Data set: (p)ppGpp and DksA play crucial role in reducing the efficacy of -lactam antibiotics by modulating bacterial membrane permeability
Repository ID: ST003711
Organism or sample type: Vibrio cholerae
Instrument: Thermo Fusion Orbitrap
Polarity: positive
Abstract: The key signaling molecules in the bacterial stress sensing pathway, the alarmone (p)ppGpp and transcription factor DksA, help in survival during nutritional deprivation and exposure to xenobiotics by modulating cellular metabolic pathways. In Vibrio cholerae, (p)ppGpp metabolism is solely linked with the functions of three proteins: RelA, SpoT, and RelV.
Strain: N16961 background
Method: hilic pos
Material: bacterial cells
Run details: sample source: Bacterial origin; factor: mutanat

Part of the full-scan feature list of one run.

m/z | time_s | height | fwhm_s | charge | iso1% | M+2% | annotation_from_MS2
512.4148 | 66 | 3.4e5 | 9 | - | - | - |
468.3895 | 66 | 3.3e5 | 7 | 1 | 18 | - |
295.1172 | 66 | 3.0e5 | 5 | - | - | - |
517.2799 | 66 | 2.9e5 | 7 | - | - | - |
628.4979 | 66 | 2.9e5 | 7 | - | - | - |
397.2010 | 66 | 2.8e5 | 9 | - | - | - |
424.3632 | 66 | 2.6e5 | 7 | - | - | - |
672.5264 | 66 | 2.3e5 | 5 | - | - | - |
600.4680 | 66 | 2.3e5 | 5 | - | - | - |
584.4747 | 66 | 2.3e5 | 7 | - | - | - |
518.3117 | 66 | 2.1e5 | 7 | - | - | - |
415.2113 | 68 | 2.3e7 | 7 | - | - | - |
473.2651 | 68 | 5.1e6 | 9 | 1 | 28 | 4 |
460.2690 | 68 | 1.5e6 | 9 | 1 | 29 | - | C26H38NO6+
434.2449 | 68 | 1.4e6 | 9 | - | - | - |
455.1649 | 68 | 9.9e5 | 9 | 1 | 24 | - |
417.2170 | 68 | 8.4e5 | 9 | - | - | - |
119.0855 | 68 | 6.0e5 | 9 | - | - | - |
281.1380 | 68 | 5.5e5 | 9 | - | - | - | C15H21O5+
449.3489 | 68 | 4.1e5 | 12 | 1 | 24 | - |
437.1936 | 68 | 3.2e5 | 9 | - | - | - |
556.4419 | 68 | 2.2e5 | 11 | - | - | - |
667.9502 | 68 | 1.1e5 | 9 | 2 | 91 | - |
488.3008 | 68 | 1.0e5 | 9 | - | - | - |
445.6360 | 68 | 1.0e5 | 9 | 3 | 103 | - |
499.2688 | 68 | 9.3e4 | 9 | - | - | - |
353.1963 | 68 | 8.6e4 | 9 | - | - | - |
534.3061 | 68 | 8.4e4 | 7 | - | - | - |
526.3611 | 70 | 3.9e5 | 9 | - | - | - |
448.2330 | 70 | 1.5e5 | 7 | - | - | - |
703.5072 | 70 | 1.1e5 | 7 | - | - | - |
725.5204 | 70 | 1.1e5 | 7 | 2 | 82 | - |
747.5335 | 70 | 1.1e5 | 7 | 2 | 86 | - |
659.4811 | 70 | 1.0e5 | 5 | - | - | - |
645.4657 | 70 | 9.4e4 | 5 | - | - | - |
351.2434 | 70 | 9.3e4 | 9 | - | - | - |
667.4789 | 70 | 7.7e4 | 7 | 2 | 85 | - |
533.2745 | 70 | 6.6e4 | 7 | - | - | - |
467.2769 | 72 | 2.6e5 | 7 | - | - | - |
511.3029 | 72 | 1.7e5 | 7 | 1 | 24 | - |
